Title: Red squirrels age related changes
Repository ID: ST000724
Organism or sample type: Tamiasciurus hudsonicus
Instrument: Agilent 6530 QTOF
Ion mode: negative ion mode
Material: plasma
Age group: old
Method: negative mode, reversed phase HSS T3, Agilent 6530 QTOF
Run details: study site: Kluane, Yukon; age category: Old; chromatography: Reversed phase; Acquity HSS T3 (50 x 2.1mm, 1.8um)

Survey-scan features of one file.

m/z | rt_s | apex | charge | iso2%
386.939 | 30 | 1.6e4 | - | -
174.956 | 30 | 1.5e4 | - | -
288.936 | 30 | 1.4e4 | 1 | 19
158.978 | 31 | 8.8e4 | 1 | 17
272.959 | 31 | 5.5e4 | 1 | 34
262.931 | 31 | 1.7e4 | 1 | 62
226.966 | 32 | 5.7e4 | 1 | 16
294.953 | 32 | 3.9e4 | 1 | 17
362.941 | 32 | 5.6e4 | 1 | 17
430.928 | 32 | 2.1e4 | 1 | 18
498.916 | 32 | 1.8e4 | - | -
566.903 | 32 | 1.7e4 | - | -
634.891 | 32 | 1.5e4 | - | -
520.910 | 33 | 9.3e4 | 1 | 3
588.898 | 33 | 9.0e4 | 1 | 4
656.885 | 33 | 6.0e4 | 1 | -
724.873 | 33 | 4.9e4 | - | -
792.860 | 33 | 3.9e4 | - | -
860.847 | 33 | 2.7e4 | - | -
928.835 | 33 | 1.8e4 | - | -
112.986 | 33 | 2.9e5 | 1 | -
248.960 | 33 | 1.6e5 | 1 | 2
316.948 | 33 | 1.5e5 | 1 | -
384.935 | 33 | 1.1e5 | 1 | -
452.923 | 33 | 1.0e5 | 1 | 3
180.972 | 33 | 6.3e4 | 1 | -
662.840 | 34 | 2.4e4 | - | -
186.929 | 34 | 2.0e4 | - | -
102.957 | 34 | 6.2e4 | - | -
238.931 | 34 | 4.6e4 | - | -
306.918 | 34 | 4.4e4 | - | -
296.889 | 34 | 3.0e4 | - | -
374.906 | 34 | 2.5e4 | - | -
104.954 | 34 | 2.1e4 | - | -
442.893 | 34 | 1.8e4 | - | -
364.876 | 34 | 1.8e4 | - | -
510.881 | 34 | 1.5e4 | - | -
240.928 | 34 | 1.5e4 | - | -
170.943 | 34 | 1.4e4 | - | -
286.861 | 35 | 2.7e4 | - | -
